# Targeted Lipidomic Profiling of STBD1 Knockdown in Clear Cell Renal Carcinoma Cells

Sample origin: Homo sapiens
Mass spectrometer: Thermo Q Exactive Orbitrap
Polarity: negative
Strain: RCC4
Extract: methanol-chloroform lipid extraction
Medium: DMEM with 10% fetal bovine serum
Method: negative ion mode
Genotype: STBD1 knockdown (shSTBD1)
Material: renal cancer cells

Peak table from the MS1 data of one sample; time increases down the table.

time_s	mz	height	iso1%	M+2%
740	508.8773	1.7e4	-	-
740	233.9305	1.5e4	-	-
740	506.8623	1.3e4	-	-
740	802.5603	1.3e4	-	-
742	710.6329	1.8e5	46	-
742	700.6025	1.2e5	69	32
742	864.5944	1.2e5	53	-
742	888.6317	1.2e5	50	-
742	727.6216	6.6e4	-	-
742	867.5949	6.4e4	-	-
742	956.6160	4.6e4	-	-
742	243.9531	3.4e4	-	-
742	240.9286	2.9e4	-	-
742	298.2472	1.6e4	-	-
742	207.0662	1.3e4	-	-
744	692.6210	1.4e5	43	13
744	682.5926	1.2e5	-	-
744	709.6112	5.3e4	-	-
744	806.5983	4.4e4	72	-
744	1139.7520	1.8e4	-	-
744	757.6273	1.3e4	-	-
745	792.5824	1.5e5	62	-
745	714.5243	8.5e4	-	-
745	712.5264	7.4e4	-	-
745	848.6186	6.7e4	58	-
745	674.5872	3.8e4	33	-
745	636.8285	2.8e4	-	-
745	740.6425	2.1e4	-	-
745	776.8151	1.3e4	-	-
747	936.6768	8.5e4	58	-
747	885.6803	5.6e4	-	-
747	1006.7423	4.3e4	-	-
747	746.5929	3.6e4	-	-
747	257.8195	1.9e4	-	-
747	706.8131	1.8e4	-	-
747	902.6072	1.6e4	-	-
747	322.9049	1.5e4	-	-
747	589.9019	1.5e4	-	-
749	1140.7560	1.3e4	-	-
749	248.9659	1.3e4	-	-
750	652.5899	1.6e5	57	-
750	642.5608	1.6e5	37	30
750	315.8339	1.7e4	-	-
750	638.8259	1.5e4	-	-
752	956.6520	1.4e5	61	25
752	942.6870	1.1e5	49	-
752	978.6489	9.8e4	-	-
752	1112.7453	7.0e4	65	-
752	892.5672	6.9e4	64	-
752	878.5931	6.8e4	57	-
752	812.6189	6.3e4	49	-
752	796.6683	5.5e4	35	-
752	876.5941	5.2e4	65	-
752	730.5769	4.7e4	-	-
752	1034.7292	3.8e4	-	-
752	891.6942	3.1e4	-	-
752	828.6956	3.0e4	-	-
752	882.5376	2.3e4	-	-
752	595.8601	1.6e4	-	-
752	309.2078	1.4e4	-	-
754	824.5802	1.5e5	45	-
754	786.6030	5.8e4	51	-
754	704.6223	5.5e4	55	-
754	694.5923	5.4e4	-	-
754	960.5536	4.4e4	67	-
754	1028.5410	3.2e4	-	-
754	699.5908	1.3e4	-	-
755	1035.7322	1.7e5	70	26
755	1132.7175	7.3e4	-	-
755	1102.7030	4.2e4	-	-
755	1238.6707	3.6e4	-	-
755	1280.6624	3.5e4	-	-
755	248.9867	3.4e4	-	-
755	493.2428	2.5e4	-	-
755	814.5515	2.5e4	67	-
755	802.6132	2.0e4	-	-
755	1072.6583	1.9e4	-	-
755	521.9140	1.8e4	-	-
755	962.6861	1.8e4	-	-
757	1222.7037	1.7e5	68	30
757	1144.6878	1.2e5	61	58
757	1290.6913	9.1e4	61	-
757	1212.6762	7.0e4	54	-
757	1103.7156	6.6e4	40	-
757	1170.6849	4.3e4	99	-
757	1066.6716	3.7e4	-	-
757	1358.6791	3.6e4	68	-
757	1207.6293	3.0e4	-	-
757	378.1541	1.7e4	-	-
757	896.6763	1.5e4	-	-
757	485.3491	1.5e4	-	-
757	429.1512	1.3e4	-	-
759	643.5337	1.2e5	44	-
759	708.6140	2.0e4	-	-
759	208.0647	1.5e4	-	-
759	982.6341	1.4e4	-	-
759	214.1448	1.3e4	-	-
760	1250.7976	9.7e4	70	32
760	669.5497	4.2e4	-	-
760	439.8890	3.1e4	-	-
760	846.6213	1.9e4	-	-
760	366.8752	1.6e4	-	-
760	508.8772	1.3e4	-	-
762	1172.7823	7.5e4	70	-
762	732.5919	4.0e4	50	-
762	1318.7860	3.5e4	-	-
762	1191.7834	2.6e4	58	-
762	940.6263	2.6e4	58	-
762	341.2702	1.5e4	-	-
762	309.1715	1.4e4	-	-
762	257.1396	1.2e4	-	-
763	782.6082	1.1e5	43	-
763	684.5475	8.4e4	-	-
763	826.5956	8.1e4	48	-
763	675.5165	5.4e4	55	-
763	474.2866	3.7e4	-	-
763	894.5811	3.7e4	42	-
763	702.5349	3.2e4	47	-
763	225.8971	2.7e4	-	-
763	229.9205	2.5e4	-	-
763	962.5672	2.3e4	-	-
763	930.5985	2.0e4	-	-
763	850.5963	1.9e4	-	-
763	1020.5690	1.6e4	-	-
763	953.6961	1.5e4	-	-
763	896.6299	1.5e4	-	-
763	491.3601	1.5e4	-	-
763	307.8520	1.4e4	-	-
765	962.6091	7.6e4	59	18
765	886.7117	3.9e4	-	-
765	299.9195	1.7e4	-	-
765	220.1468	1.5e4	-	-
765	934.6511	1.5e4	-	-
765	304.9145	1.3e4	-	-
767	862.6556	5.8e4	42	-
767	1121.6136	3.1e4	62	55
767	942.6232	2.4e4	-	-
767	1189.5999	2.2e4	-	-
767	816.5725	1.9e4	-	-
767	231.8712	1.9e4	-	-
767	317.8308	1.8e4	-	-
767	241.9464	1.5e4	-	-
767	892.6798	1.4e4	-	-
767	1125.6232	1.4e4	-	-
767	230.9558	1.3e4	-	-
768	995.6670	1.7e5	57	19
768	1063.6544	1.2e5	45	19
768	1131.6413	6.2e4	57	-
768	710.5636	6.0e4	-	-
768	219.8453	5.6e4	-	-
768	701.5325	4.7e4	-	-
768	229.8741	4.3e4	-	-
768	799.6705	4.3e4	56	-
768	1053.6266	3.7e4	49	49
768	1199.6289	3.6e4	83	-
768	918.6558	3.6e4	57	-
768	737.5769	3.3e4	-	-
768	826.7677	2.0e4	-	-
768	265.8512	1.9e4	-	-
768	1268.6195	1.9e4	-	-
768	944.6699	1.5e4	-	-
768	911.6602	1.4e4	-	-
770	670.5924	1.4e5	51	-
770	870.7053	1.3e5	54	-
770	985.6380	4.9e4	50	-
770	1194.8104	4.5e4	-	-
770	697.6111	4.3e4	-	-
770	221.8424	4.3e4	-	-
770	938.6898	3.3e4	-	-
770	851.6645	3.0e4	-	-
770	941.7079	2.7e4	-	-
770	1193.6091	1.4e4	-	-
771	888.6708	1.6e5	58	20
771	823.7668	1.0e5	-	-
771	654.6053	5.8e4	-	-
771	982.6747	5.6e4	62	-
771	989.6498	1.7e4	-	-
771	325.8627	1.6e4	-	-
771	315.8338	1.4e4	-	-
771	365.8883	1.3e4	-	-
773	912.6763	8.5e4	-	-
773	1046.7721	4.6e4	-	-
773	947.7724	4.4e4	66	-
773	825.7660	4.0e4	-	-
773	1057.7493	3.4e4	-	-
773	1050.6618	3.2e4	-	-
773	851.7888	3.2e4	-	-
773	958.6657	2.8e4	-	-
773	980.6603	2.4e4	-	-
773	367.9072	2.0e4	-	-
773	776.8149	1.5e4	-	-
775	784.6220	5.2e4	-	-
775	507.8764	2.9e4	-	-
775	673.4817	1.9e4	-	-
776	781.5085	1.8e5	44	-
776	771.4803	8.3e4	-	-
776	899.6973	6.1e4	-	-
776	744.6314	4.6e4	-	-
778	676.6261	1.5e5	-	-
778	791.5371	1.3e5	-	-
778	771.6391	1.3e5	-	-
778	731.6297	1.2e5	65	-
778	895.6248	7.4e4	-	-
778	1030.5956	5.3e4	-	-
778	1083.7648	4.5e4	56	-
778	300.9026	3.6e4	-	-
778	647.4667	2.5e4	-	-
778	250.9815	2.4e4	-	-
780	203.0599	6.0e4	-	-
780	718.8564	5.7e4	-	-
780	580.8664	4.8e4	-	-
780	436.8775	4.8e4	-	-
780	203.9405	3.7e4	-	-
780	453.9269	3.5e4	-	-
780	421.2270	3.0e4	-	-
780	720.6147	2.9e4	-	-
780	648.8547	2.5e4	-	-
781	700.5254	1.7e5	49	-
781	620.5987	1.6e5	-	-
781	446.9063	1.6e5	-	-
781	650.6103	1.2e5	-	-
781	468.8972	5.5e4	-	-
781	362.9410	5.0e4	-	-
781	572.8532	4.6e4	-	-
781	226.9657	4.1e4	-	-
781	1128.6385	4.0e4	-	-
781	339.2333	3.9e4	-	-
781	589.9017	3.5e4	-	-
781	322.9046	3.3e4	-	-
781	270.2158	2.7e4	-	-
783	955.6065	1.7e5	80	-
783	473.2829	1.7e5	41	-
783	310.9313	1.6e5	-	-
783	940.6501	1.2e5	94	-
783	236.1053	1.2e5	-	-
783	1023.5945	1.2e5	-	-
783	221.1544	1.0e5	-	-
783	986.6458	9.7e4	45	-
783	908.6547	8.6e4	-	-
783	1091.5806	8.5e4	70	-
783	1004.5806	6.8e4	-	-
783	512.8791	5.9e4	-	-
783	283.1918	5.4e4	-	-
783	1104.8653	5.4e4	-	-
783	333.9385	5.0e4	-	-
783	269.1550	4.9e4	-	-
783	379.2689	4.9e4	-	-
783	211.1336	4.6e4	-	-
783	401.9257	4.3e4	-	-
783	906.6191	3.9e4	-	-
783	299.2231	3.4e4	-	-
783	225.1130	3.0e4	-	-
783	213.0767	2.1e4	-	-
784	514.8939	1.3e5	-	-
784	936.5938	9.7e4	51	-
784	940.7016	8.1e4	29	-
784	945.5782	7.1e4	-	-
784	876.6497	6.6e4	-	-
784	735.6265	6.5e4	-	-
784	504.8654	5.3e4	-	-
784	935.5473	4.9e4	-	-
784	240.9284	4.7e4	-	-
784	254.9266	3.6e4	-	-
784	502.8505	3.5e4	-	-
784	858.5811	3.5e4	-	-
786	850.6330	1.4e5	64	-
786	708.6074	1.2e5	-	-
786	1032.7577	8.3e4	-	-
786	926.5649	4.3e4	-	-
788	640.8411	3.2e4	-	-
788	299.2597	2.6e4	-	-
789	781.5088	6.2e4	75	-
789	834.8000	5.9e4	39	-
789	809.6040	3.5e4	-	-
789	872.6771	3.4e4	-	-
789	248.9868	3.0e4	-	-
789	295.2284	2.3e4	-	-
789	327.2179	1.8e4	-	-
789	205.8395	1.7e4	-	-
789	239.1290	1.7e4	-	-
789	866.6671	1.5e4	-	-
789	1265.9831	1.4e4	-	-
789	375.8785	1.4e4	-	-
789	253.1446	1.3e4	-	-
791	716.8430	1.6e4	-	-
792	862.7120	1.3e5	26	-
792	997.6837	4.2e4	55	-
792	930.6998	3.3e4	-	-
792	317.8308	1.6e4	-	-
794	248.9840	2.9e4	-	-
794	1065.6690	1.7e4	-	-
794	279.8570	1.7e4	-	-
794	265.8512	1.6e4	-	-
794	949.7780	1.4e4	-	-
798	1167.7831	2.1e4	-	-
798	297.2075	1.7e4	-	-
799	874.6910	1.4e5	-	-
799	952.7074	7.4e4	54	-
799	1208.8263	6.9e4	76	-
799	783.5256	5.6e4	-	-
799	704.8159	2.9e4	-	-
799	325.8629	1.7e4	-	-
799	691.5378	1.6e4	-	-
799	576.8651	1.4e4	-	-
801	762.6239	1.6e5	50	11
801	833.7957	1.0e5	-	-
801	776.5444	2.4e4	-	-
801	734.6481	1.9e4	-	-
801	619.4355	1.4e4	-	-
801	668.5173	1.4e4	-	-
801	508.8775	1.4e4	-	-
801	886.6549	1.3e4	-	-
802	870.7052	1.7e5	67	-
802	736.6085	1.5e5	35	-
802	582.8816	9.0e4	-	-
802	714.8448	6.0e4	-	-
802	650.8692	5.9e4	-	-
802	782.8323	3.7e4	-	-
802	239.9030	3.3e4	-	-
802	537.9017	3.3e4	-	-
802	385.9393	3.0e4	-	-
802	605.8897	2.6e4	-	-
802	708.8286	2.6e4	-	-
802	233.1031	2.4e4	-	-
802	391.8976	2.4e4	-	-
802	844.8026	2.4e4	-	-
802	390.9024	2.1e4	-	-
802	227.0925	2.0e4	-	-
802	222.8780	2.0e4	-	-
802	918.8069	1.9e4	-	-
802	776.8159	1.7e4	-	-
802	692.8533	1.7e4	-	-
802	511.8537	1.6e4	-	-
802	599.8716	1.6e4	-	-
802	229.1809	1.6e4	-	-
802	854.8313	1.6e4	-	-
802	642.8380	1.5e4	-	-
802	398.8873	1.5e4	-	-
802	288.8592	1.5e4	-	-
802	225.1495	1.5e4	-	-
802	267.1971	1.5e4	-	-
802	313.2027	1.5e4	-	-
802	503.8825	1.5e4	-	-
802	634.8905	1.4e4	-	-
802	243.1240	1.4e4	-	-
802	492.8220	1.3e4	-	-
804	892.6259	1.7e5	41	-
804	702.5412	1.5e5	51	105
804	812.6991	1.5e5	65	-
804	957.6238	7.7e4	64	-
804	984.6498	7.5e4	65	50
804	1062.6660	7.0e4	59	-
804	850.7853	6.5e4	-	-
804	943.6809	5.2e4	-	-
804	947.5928	4.1e4	-	-
804	897.7169	3.9e4	-	-
804	521.9141	3.3e4	-	-
804	948.7760	3.2e4	-	-
804	430.9270	2.7e4	-	-
804	638.8257	2.6e4	-	-
804	909.6379	1.8e4	-	-
804	238.8917	1.7e4	-	-
804	232.9148	1.7e4	-	-
804	626.7997	1.7e4	-	-
804	210.9495	1.6e4	-	-
804	359.2082	1.6e4	-	-
804	663.8480	1.5e4	-	-
804	255.1241	1.5e4	-	-
804	214.1449	1.5e4	-	-
804	494.8365	1.5e4	-	-
804	309.1712	1.3e4	-	-
806	720.6527	3.6e4	-	-
806	738.6640	3.3e4	-	-
806	728.6342	3.1e4	-	-
806	706.8137	1.9e4	-	-
806	1009.7486	1.9e4	78	-
806	286.8621	1.6e4	-	-
806	694.7867	1.5e4	-	-
806	556.8789	1.4e4	-	-
807	723.6272	1.3e5	53	-
807	820.6143	9.5e4	67	-
807	772.8035	2.1e4	-	-
807	1035.7675	1.4e4	-	-
809	702.6187	1.1e5	40	-
809	712.6506	1.1e5	52	-
809	740.5576	5.7e4	-	-
809	729.6377	4.8e4	53	-
809	744.5563	1.5e4	-	-
810	852.6489	4.3e4	46	-
810	840.6498	3.7e4	67	-
810	673.8766	1.4e4	-	-
812	714.5419	1.5e5	44	94
812	938.6927	1.3e5	49	-
812	887.6951	6.9e4	-	-
812	748.6083	6.1e4	43	-
812	980.7784	4.0e4	56	-
812	1006.6792	3.9e4	-	-
812	984.6849	3.4e4	-	-
812	435.8948	1.5e4	-	-
812	365.8882	1.3e4	-	-
